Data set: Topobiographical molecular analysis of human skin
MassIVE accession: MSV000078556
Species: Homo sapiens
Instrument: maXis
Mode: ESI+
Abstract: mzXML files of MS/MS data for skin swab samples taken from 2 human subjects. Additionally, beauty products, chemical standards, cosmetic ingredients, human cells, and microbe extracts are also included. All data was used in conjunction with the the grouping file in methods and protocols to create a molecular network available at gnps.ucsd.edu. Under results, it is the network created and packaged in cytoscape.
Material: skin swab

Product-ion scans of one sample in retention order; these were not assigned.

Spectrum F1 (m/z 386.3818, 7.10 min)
strong (>30%): 368.388
medium (5-30%): 369.395 356.242 350.368 343.734 334.275 324.357 320.975 269.271 261.176 248.006 246.125 237.043 227.102 178.125 127.116
weak (<5%): 370.383

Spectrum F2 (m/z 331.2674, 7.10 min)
strong (>30%): 313.273 239.236 149.059
medium (5-30%): 314.275 275.254 271.110 217.019 214.045 151.061 150.062 149.106 143.087 139.143 123.113 111.119 109.101 105.033 95.087

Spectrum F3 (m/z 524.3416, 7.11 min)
strong (>30%): 522.383 521.884 521.383 515.351 513.370 512.869
medium (5-30%): 521.329 521.204 516.855 516.343 515.847 514.369 513.871 243.151 163.077 133.083 124.084 102.068

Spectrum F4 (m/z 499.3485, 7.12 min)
strong (>30%): 493.335 491.359 490.859
medium (5-30%): 493.834 492.357 491.859 392.748 384.736 329.299 285.275 133.084
weak (<5%): 494.337 492.853 479.398 467.330 395.719 241.252 197.226

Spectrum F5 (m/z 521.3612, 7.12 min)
strong (>30%): 513.375 512.871
medium (5-30%): 519.401 515.855 515.335 514.386 513.873 504.371 491.382 490.861 477.376 449.752 414.760 337.109 313.268 263.069 163.074 102.065

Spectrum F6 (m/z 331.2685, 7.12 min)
strong (>30%): 149.057
medium (5-30%): 313.267 239.238 209.114 150.060 105.032
weak (<5%): 314.273 247.083 231.202 229.064 205.037 194.107 170.059 139.004 137.131 115.040 109.100 98.983

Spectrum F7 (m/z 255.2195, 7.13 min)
strong (>30%): 237.219 219.208 181.156 167.141 163.145 149.130 135.115 125.096
medium (5-30%): 238.220 163.073 153.126 150.132 139.110 123.115 121.100 109.099 97.100 97.065

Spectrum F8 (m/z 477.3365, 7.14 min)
strong (>30%): 471.321 469.345 468.844
medium (5-30%): 471.824 469.844 469.485 446.818 394.306 371.233 370.735 362.717 362.223 327.757 295.683 210.117 177.109 133.085 102.066

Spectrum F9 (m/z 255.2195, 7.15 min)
strong (>30%): 237.219 219.210 181.155 167.140 163.147 163.073 149.131 139.108 135.115 125.094 121.098
medium (5-30%): 154.132 153.123 123.116 111.115 109.099 97.099 97.063

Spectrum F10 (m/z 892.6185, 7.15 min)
strong (>30%): 876.625 875.624 133.082
medium (5-30%): 799.601 787.596 787.554 717.433 573.336 457.300 428.732 427.218 265.162 231.106 221.138 174.991 157.105 150.025 117.087

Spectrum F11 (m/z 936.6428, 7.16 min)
strong (>30%): 932.693 919.668 727.338 636.025 592.275 438.186 395.370 365.137 347.248 279.229 225.166 195.114 191.001 149.135 137.096 133.085 115.053 89.062

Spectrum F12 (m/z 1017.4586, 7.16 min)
strong (>30%): 1013.551 895.477 641.313 599.270 441.215 427.207 405.224 377.193 201.112 177.089
medium (5-30%): 1014.523 978.508 545.237 325.265 290.141 206.118 183.105 178.093

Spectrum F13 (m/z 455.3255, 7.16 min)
strong (>30%): 449.306 447.331 446.830
medium (5-30%): 453.356 449.808 448.332 447.835 438.320 351.200 349.224 348.730 340.712 340.209 329.303 221.140 199.122 141.110 133.083

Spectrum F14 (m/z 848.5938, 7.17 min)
strong (>30%): 832.607 831.603 285.278 221.139 177.109 133.084
medium (5-30%): 845.517 655.501 635.380 611.483 507.174 506.355 485.302 329.307 309.186 291.196 191.105 124.080

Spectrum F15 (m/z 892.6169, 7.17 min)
strong (>30%): 890.549 889.542 876.629 875.633 558.773 433.335 348.186 346.082 337.101 265.166 261.112 257.016 177.110 159.015 153.119 149.097 119.084 109.101

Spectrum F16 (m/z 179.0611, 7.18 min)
strong (>30%): 161.058
medium (5-30%): 163.143 163.065 162.137 162.061 150.025 137.056 134.066 133.065 123.043 119.044 118.040 112.051 107.064 105.030 103.055 90.044
weak (<5%): 177.094

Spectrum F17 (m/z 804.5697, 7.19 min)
strong (>30%): 788.579 787.578 547.399 353.215 311.186
medium (5-30%): 789.591 591.362 479.348 472.229 471.239 361.246 329.305 329.200 293.177 285.277 221.136 177.108 133.086

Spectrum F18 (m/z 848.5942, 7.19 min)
strong (>30%): 831.602 637.490 517.095 516.345 515.397 515.153 393.350 353.265 329.302 281.831 265.159 205.077 185.015 184.075 177.109 133.085 120.088 96.077

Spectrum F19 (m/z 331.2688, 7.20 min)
strong (>30%): 313.271 239.235 149.058
medium (5-30%): 314.276 257.247 240.239 137.130 123.115 109.101 105.032 95.085
weak (<5%): 275.257 258.252 151.148 150.061 138.133 111.117 97.101

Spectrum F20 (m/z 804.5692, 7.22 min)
strong (>30%): 801.488 788.583 787.579 549.424 547.409 485.304 475.295 365.124 337.096 293.178
medium (5-30%): 802.527 802.465 511.234 491.327 474.363 363.252 214.132 133.085

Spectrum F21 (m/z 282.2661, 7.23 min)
strong (>30%): 265.252 247.240 243.230 128.104
medium (5-30%): 195.172 191.176 184.167 177.163 163.147 149.131 142.122 139.109 135.116 125.093 123.117 114.090 111.077 109.100

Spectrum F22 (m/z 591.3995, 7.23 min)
strong (>30%): 412.364 411.360
medium (5-30%): 430.373 429.370
weak (<5%): 413.365 411.451 304.262 201.125 157.099 123.115 109.100 107.050

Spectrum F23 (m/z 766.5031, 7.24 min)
strong (>30%): 764.344 763.577 762.567 745.568 724.156 577.308 511.364 453.258 434.813 365.134 349.163 337.182 245.143 219.121 188.921 181.085 143.108 115.053

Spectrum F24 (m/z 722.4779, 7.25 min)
strong (>30%): 720.673 720.539 720.469 719.558 718.558 709.974 534.270 463.388 366.141 365.139 348.193 337.107 293.828 248.934 199.121 198.228 133.087 108.094

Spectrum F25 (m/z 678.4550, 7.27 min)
strong (>30%): 366.137 365.133 337.102
medium (5-30%): 674.524 338.105
weak (<5%): 675.538 657.513 620.884 557.838 533.375 367.140 344.155 316.135 261.109 250.177 249.219 164.077 150.062

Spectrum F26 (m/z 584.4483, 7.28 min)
strong (>30%): 568.443 567.445 371.225
medium (5-30%): 581.363 569.451 483.357 372.235 330.303 329.305 309.193 286.277 285.276 265.164 221.135 177.110 133.086 117.090 89.059

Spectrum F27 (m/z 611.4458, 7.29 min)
strong (>30%): 593.427 415.254 329.301 285.276 221.136 177.110 133.084
medium (5-30%): 567.452 431.379 416.259 411.377 353.216 330.308 309.185 283.169 241.249 161.114 123.083

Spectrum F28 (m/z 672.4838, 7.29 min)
strong (>30%): 656.488 655.499 412.129 394.265 379.285 365.136 360.174 338.114 337.097 330.312 310.242 232.077 177.126 177.106 163.074 149.058 137.101 91.052

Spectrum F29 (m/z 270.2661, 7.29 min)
strong (>30%): 268.167 268.128 263.195 252.125 250.901 250.077 233.068 175.113 158.146 157.096 133.046 122.878 101.058

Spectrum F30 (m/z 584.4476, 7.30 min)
strong (>30%): 568.448 567.446
medium (5-30%): 569.450 371.225 329.303 285.277 221.137 177.110 133.085
weak (<5%): 372.229 330.305 327.200 309.190 286.280 266.164 265.163 241.249 117.090

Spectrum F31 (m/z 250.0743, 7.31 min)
strong (>30%): 232.074
medium (5-30%): 233.077 204.078 203.071 176.060 105.031
weak (<5%): 234.081 202.063 201.056 179.056 178.076 177.062 169.063 157.024 151.052 106.033

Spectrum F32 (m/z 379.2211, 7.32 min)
strong (>30%): 250.085
medium (5-30%): 251.088 233.077 232.074 204.078 203.071 105.032
weak (<5%): 252.091 205.079 177.068 176.062

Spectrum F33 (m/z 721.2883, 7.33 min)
strong (>30%): 365.134 250.081 163.074 105.033
medium (5-30%): 719.444 544.418 404.988 343.156 337.199 337.104 319.195 251.087 235.085 232.073 201.119 165.092 145.101 133.100

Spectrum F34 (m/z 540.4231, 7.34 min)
strong (>30%): 523.418 133.084
medium (5-30%): 525.426 524.421 329.303 327.201 285.277 221.135 177.111
weak (<5%): 526.411 499.334 479.393 373.329 330.304 286.280 239.145 197.227 97.101

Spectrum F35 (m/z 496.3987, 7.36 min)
strong (>30%): 479.394
medium (5-30%): 480.396 329.302 285.277 283.173 177.111 133.084
weak (<5%): 481.397 435.363 391.336 286.279 284.179 265.163 221.137 195.121

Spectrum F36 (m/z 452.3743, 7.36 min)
strong (>30%): 435.366
medium (5-30%): 437.370 436.369 285.276 239.148 177.111 133.084
weak (<5%): 413.378 329.304 241.252 240.151 221.138 197.224 195.117 151.096

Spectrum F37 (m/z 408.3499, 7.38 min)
strong (>30%): 391.340 195.121
medium (5-30%): 392.343 285.277 177.110 133.085
weak (<5%): 393.346 197.224 196.124 151.096

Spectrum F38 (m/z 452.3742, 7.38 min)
strong (>30%): 435.366 239.147
medium (5-30%): 437.371 436.370 329.302 285.277 177.111 133.084
weak (<5%): 450.334 397.200 347.313 286.282 240.149 221.139 197.225 195.123 127.144

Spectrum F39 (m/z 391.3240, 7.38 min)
strong (>30%): 195.121 133.085
medium (5-30%): 355.110 296.262 295.257 286.277 285.275 261.186 251.046 227.176 197.229 196.124 177.110 171.173 151.097 127.143 113.131 107.069

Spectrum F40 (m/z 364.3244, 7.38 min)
strong (>30%): 347.314 151.095
medium (5-30%): 349.318 348.318 285.274 243.095 197.227 133.083
weak (<5%): 225.163 198.232 164.075 152.096 141.167 127.149 111.113 107.069 105.032 89.057

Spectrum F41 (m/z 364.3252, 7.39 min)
strong (>30%): 347.314 151.096 133.085
medium (5-30%): 348.316 285.279 152.098
weak (<5%): 349.315 286.280 197.226 141.163 127.147 125.131 111.116 107.070

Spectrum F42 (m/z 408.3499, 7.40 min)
strong (>30%): 391.340 195.121
medium (5-30%): 393.346 392.347 285.278 196.127 177.111 151.096 133.085
weak (<5%): 374.705 330.314 322.238 272.166 251.046 197.224 173.059 113.135 107.065

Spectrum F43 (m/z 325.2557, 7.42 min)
strong (>30%): 304.292 293.211 289.289 285.280 278.218 270.139 269.134 253.244 231.052 219.210 219.060 212.930 201.131 191.020 139.112 139.080 111.043 94.038

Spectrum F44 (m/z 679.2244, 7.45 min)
strong (>30%): 366.137 365.134 337.103
medium (5-30%): 367.137 338.106
weak (<5%): 677.461 676.452 569.320 377.230 377.187 368.143 339.104 269.127 227.128 195.120 179.065 139.093 109.102

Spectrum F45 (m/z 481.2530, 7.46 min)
strong (>30%): 479.376 467.385 466.391 441.306 434.109 431.755 362.214 325.274 311.220 283.291 217.186 201.108 189.118 163.077 159.093 141.111 107.083 99.042

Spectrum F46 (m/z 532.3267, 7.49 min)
strong (>30%): 452.388 436.366 435.366
medium (5-30%): 530.280 527.336 453.399 309.276 301.094 299.137 254.150 239.145 221.136 207.144 149.128 139.037 133.083 129.067 109.103

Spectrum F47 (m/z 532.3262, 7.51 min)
strong (>30%): 452.391 436.367 435.366 309.276
medium (5-30%): 524.878 454.396 453.396 437.365 393.215 310.279 265.163 243.151 239.144 237.111 221.133 177.109 134.084 133.082

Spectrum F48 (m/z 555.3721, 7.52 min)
strong (>30%): 553.363 553.273 546.896 479.326 473.316 439.340 397.315 337.270 325.217 321.239 317.214 309.275 265.146 245.187 213.107 209.111 173.973 145.101

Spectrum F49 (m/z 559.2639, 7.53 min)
strong (>30%): 557.377 543.389 521.381 480.325 479.393 439.344 421.260 289.170 287.147 283.157 280.177 267.131 233.159 221.157 188.118 171.105 142.938 123.045

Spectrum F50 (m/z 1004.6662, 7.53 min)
strong (>30%): 310.283 309.278
medium (5-30%): 987.696 669.538 611.324 603.312 560.290 559.310 545.347 521.329 465.319 235.247 205.191 195.181 167.085 158.978 109.107 107.083

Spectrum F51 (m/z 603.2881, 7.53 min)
strong (>30%): 483.362 366.135 365.133 313.273 265.101 261.107 239.077 142.935
medium (5-30%): 601.397 600.422 491.364 437.312 337.105 287.147 193.042 175.078 109.059 107.005

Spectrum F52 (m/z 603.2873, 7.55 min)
strong (>30%): 483.362 366.134 365.132 261.106 239.083
medium (5-30%): 601.390 536.317 484.353 479.324 442.312 441.342 347.255 321.196 255.235 195.066 175.134 142.934 105.031

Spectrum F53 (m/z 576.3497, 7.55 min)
strong (>30%): 497.422 496.418 479.390
medium (5-30%): 573.384 501.377 493.283 481.400 480.396 397.723 366.136 365.128 337.102 313.271 279.290 220.052 211.077 210.107 133.090

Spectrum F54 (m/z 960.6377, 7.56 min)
strong (>30%): 603.304 310.278 309.276
medium (5-30%): 944.641 943.658 929.575 667.466 651.435 604.322 467.373 311.276 290.308 255.161 246.147 231.009 166.079 156.090 123.085

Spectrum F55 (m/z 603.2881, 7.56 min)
strong (>30%): 365.133
medium (5-30%): 601.381 524.453 523.416 523.356 483.364 428.349 366.136 327.211 289.099 287.153 261.114 221.080 195.058 177.052 157.103 145.984 142.936

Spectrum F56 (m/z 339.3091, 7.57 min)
strong (>30%): 337.102
medium (5-30%): 319.694 279.226 163.074 144.092 135.112 97.100
weak (<5%): 311.199 209.180 199.170 197.071 195.131 164.982 143.106 127.145 125.092 123.114 95.087

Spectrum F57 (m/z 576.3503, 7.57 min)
strong (>30%): 497.422 496.418 479.392 365.134 337.102
medium (5-30%): 481.404 480.397 462.375 398.344 366.137 338.111 283.164 265.142 261.105 157.058 150.023 127.107 109.097

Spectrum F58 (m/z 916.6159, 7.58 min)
strong (>30%): 309.278
medium (5-30%): 900.621 899.634 677.982 639.341 619.760 604.323 603.312 565.960 427.235 353.303 345.210 310.279 300.235 217.075 163.075 133.086 109.098

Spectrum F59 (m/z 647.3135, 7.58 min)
strong (>30%): 527.389 337.103
medium (5-30%): 586.261 528.392 355.192 287.145 265.103 251.045 243.117 221.139 221.071 195.055 179.049 177.110 151.066 149.056 142.937 115.999

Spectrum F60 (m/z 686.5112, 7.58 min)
strong (>30%): 670.523 669.509 589.422 586.271 415.244 366.145 365.130 347.181 343.177 337.104 323.245 277.094 171.126 163.077 159.113 133.087 117.085 102.066
